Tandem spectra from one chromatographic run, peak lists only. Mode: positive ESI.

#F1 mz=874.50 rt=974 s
<pre>
#1 343.073	449
#2 416.231	421
#3 532.277	1000
#4 533.294	492
#5 857.388	743
#6 860.597	957
#7 861.599	453
#8 862.426	452
#9 868.762	471
#10 871.364	645
</pre>

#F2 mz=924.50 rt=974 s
<pre>
#1 532.274	1000
#2 533.276	629
#3 808.288	518
#4 901.372	544
#5 904.616	799
#6 910.290	651
#7 915.530	485
#8 917.338	570
#9 918.570	975
#10 922.552	508
</pre>

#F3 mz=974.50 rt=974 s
<pre>
#1 516.295	293
#2 532.282	1000
#3 534.277	207
#4 902.205	256
#5 951.503	245
#6 964.693	245
#7 968.568	421
#8 969.561	401
#9 969.617	215
#10 971.965	217
</pre>

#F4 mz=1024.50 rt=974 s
<pre>
#1 416.215	294
#2 516.309	256
#3 532.280	1000
#4 1004.667	296
#5 1009.637	229
#6 1011.469	258
#7 1012.459	399
#8 1013.606	568
#9 1014.562	300
#10 1021.552	279
</pre>

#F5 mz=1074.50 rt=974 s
<pre>
#1 343.080	406
#2 416.214	459
#3 532.280	1000
#4 1051.381	420
#5 1052.456	565
#6 1052.931	493
#7 1060.372	860
#8 1063.549	437
#9 1066.586	514
#10 1071.033	586
</pre>

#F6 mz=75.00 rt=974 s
<pre>
#1 53.003	169
#2 53.037	87
#3 55.054	80
#4 58.028	55
#5 59.049	1000
#6 60.048	55
#7 60.079	101
#8 61.028	51
#9 69.043	295
#10 70.065	100
</pre>

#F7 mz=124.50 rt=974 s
<pre>
#1 58.064	678
#2 59.048	258
#3 59.072	182
#4 65.038	171
#5 73.064	139
#6 91.054	101
#7 93.056	99
#8 118.085	1000
#9 121.028	124
#10 122.096	139
</pre>

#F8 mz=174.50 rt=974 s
<pre>
#1 73.064	220
#2 107.050	301
#3 131.084	296
#4 133.062	269
#5 135.042	622
#6 149.021	883
#7 158.096	262
#8 158.151	1000
#9 162.109	269
#10 163.037	332
</pre>

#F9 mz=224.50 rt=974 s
<pre>
#1 149.023	1000
#2 159.066	296
#3 163.040	253
#4 165.052	295
#5 205.157	912
#6 207.166	310
#7 217.109	360
#8 219.173	505
#9 220.181	464
#10 222.114	236
</pre>

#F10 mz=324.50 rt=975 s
<pre>
#1 165.090	388
#2 167.034	804
#3 169.050	446
#4 197.928	450
#5 277.893	503
#6 279.888	489
#7 312.327	1000
#8 314.348	526
#9 317.118	562
#10 320.296	548
</pre>

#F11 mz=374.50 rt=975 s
<pre>
#1 149.023	390
#2 157.101	185
#3 193.100	320
#4 257.073	1000
#5 258.074	210
#6 353.205	670
#7 355.141	168
#8 359.156	321
#9 370.293	229
#10 371.271	503
</pre>

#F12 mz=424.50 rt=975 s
<pre>
#1 273.070	303
#2 355.145	305
#3 373.159	512
#4 377.169	382
#5 407.283	308
#6 408.287	659
#7 409.174	289
#8 409.289	359
#9 414.328	381
#10 415.128	1000
</pre>

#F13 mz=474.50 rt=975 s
<pre>
#1 104.107	198
#2 184.072	1000
#3 185.074	108
#4 311.257	64
#5 341.016	79
#6 445.122	70
#7 453.165	64
#8 464.286	100
#9 465.127	68
#10 470.341	66
</pre>

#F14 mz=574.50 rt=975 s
<pre>
#1 337.274	628
#2 464.283	816
#3 528.176	584
#4 556.284	714
#5 559.209	615
#6 560.201	1000
#7 561.206	580
#8 561.302	423
#9 566.387	508
#10 568.334	387
</pre>

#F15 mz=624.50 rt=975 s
<pre>
#1 355.072	736
#2 356.069	223
#3 361.273	370
#4 603.288	625
#5 610.182	1000
#6 611.185	659
#7 612.182	558
#8 616.167	979
#9 617.171	303
#10 617.361	264
</pre>

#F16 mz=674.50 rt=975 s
<pre>
#1 429.089	702
#2 532.280	536
#3 652.284	501
#4 659.264	933
#5 660.252	505
#6 660.435	595
#7 661.248	506
#8 661.396	1000
#9 663.409	595
#10 669.292	559
</pre>

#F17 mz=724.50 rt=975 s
<pre>
#1 184.075	380
#2 704.447	427
#3 705.418	567
#4 706.431	383
#5 707.400	417
#6 708.424	488
#7 709.418	1000
#8 710.418	500
#9 711.417	361
#10 717.226	713
</pre>

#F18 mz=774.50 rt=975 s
<pre>
#1 532.288	1000
#2 754.444	515
#3 757.511	370
#4 758.214	809
#5 759.222	979
#6 760.242	623
#7 760.453	384
#8 767.539	665
#9 769.455	533
#10 772.547	629
</pre>

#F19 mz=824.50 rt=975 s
<pre>
#1 532.277	1000
#2 812.494	439
#3 813.318	402
#4 813.462	504
#5 816.464	430
#6 816.567	973
#7 817.557	732
#8 819.371	571
#9 820.390	572
#10 821.431	418
</pre>

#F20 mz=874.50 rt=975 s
<pre>
#1 532.282	1000
#2 577.518	418
#3 857.392	970
#4 858.497	298
#5 860.581	848
#6 861.453	373
#7 861.594	461
#8 864.694	471
#9 865.557	349
#10 866.443	448
</pre>

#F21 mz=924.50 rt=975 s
<pre>
#1 532.274	1000
#2 901.028	382
#3 902.777	439
#4 904.603	652
#5 907.256	576
#6 907.408	440
#7 917.329	654
#8 921.398	424
#9 921.540	384
#10 922.585	560
</pre>

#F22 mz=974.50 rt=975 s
<pre>
#1 532.274	1000
#2 533.286	262
#3 951.435	258
#4 958.489	277
#5 963.477	284
#6 964.534	277
#7 965.535	349
#8 969.586	350
#9 970.562	324
#10 972.925	260
</pre>

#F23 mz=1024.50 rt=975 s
<pre>
#1 343.076	271
#2 416.215	327
#3 532.280	1000
#4 740.311	259
#5 1002.562	284
#6 1009.531	267
#7 1011.480	321
#8 1013.605	385
#9 1014.566	295
#10 1020.792	267
</pre>

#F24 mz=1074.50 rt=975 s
<pre>
#1 416.213	429
#2 532.273	1000
#3 702.345	719
#4 1052.694	484
#5 1057.543	416
#6 1058.650	666
#7 1060.564	365
#8 1063.391	400
#9 1065.036	432
#10 1065.526	398
</pre>

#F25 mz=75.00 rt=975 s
<pre>
#1 52.030	48
#2 53.002	162
#3 59.049	1000
#4 60.050	61
#5 60.082	153
#6 61.030	112
#7 67.987	45
#8 69.045	220
#9 70.065	64
#10 72.080	56
</pre>

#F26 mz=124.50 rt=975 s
<pre>
#1 55.053	142
#2 58.063	855
#3 59.047	307
#4 59.072	233
#5 65.037	218
#6 72.080	167
#7 73.064	247
#8 108.079	134
#9 109.075	125
#10 118.084	1000
</pre>

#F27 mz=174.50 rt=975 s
<pre>
#1 89.060	208
#2 105.070	185
#3 107.048	191
#4 135.043	379
#5 149.023	487
#6 149.111	199
#7 158.155	1000
#8 162.109	213
#9 163.039	248
#10 163.121	208
</pre>

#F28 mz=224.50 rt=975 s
<pre>
#1 93.068	214
#2 149.020	793
#3 159.063	288
#4 163.038	246
#5 165.053	340
#6 203.139	231
#7 205.158	1000
#8 217.109	234
#9 219.171	383
#10 220.180	327
</pre>

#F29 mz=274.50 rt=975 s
<pre>
#1 57.069	40
#2 121.029	39
#3 149.023	1000
#4 150.025	126
#5 205.084	139
#6 256.301	160
#7 257.308	33
#8 265.179	60
#9 266.153	36
#10 270.278	39
</pre>

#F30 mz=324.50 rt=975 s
<pre>
#1 167.032	782
#2 169.050	455
#3 197.926	509
#4 277.892	547
#5 279.892	401
#6 302.304	432
#7 312.322	1000
#8 314.335	376
#9 317.115	411
#10 320.295	437
</pre>

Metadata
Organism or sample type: Homo sapiens
Acquired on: TripleTOF 5600+
Run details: method: SWATH positive mode; material: serum; clinical group: NASH with hepatocellular carcinoma
Project: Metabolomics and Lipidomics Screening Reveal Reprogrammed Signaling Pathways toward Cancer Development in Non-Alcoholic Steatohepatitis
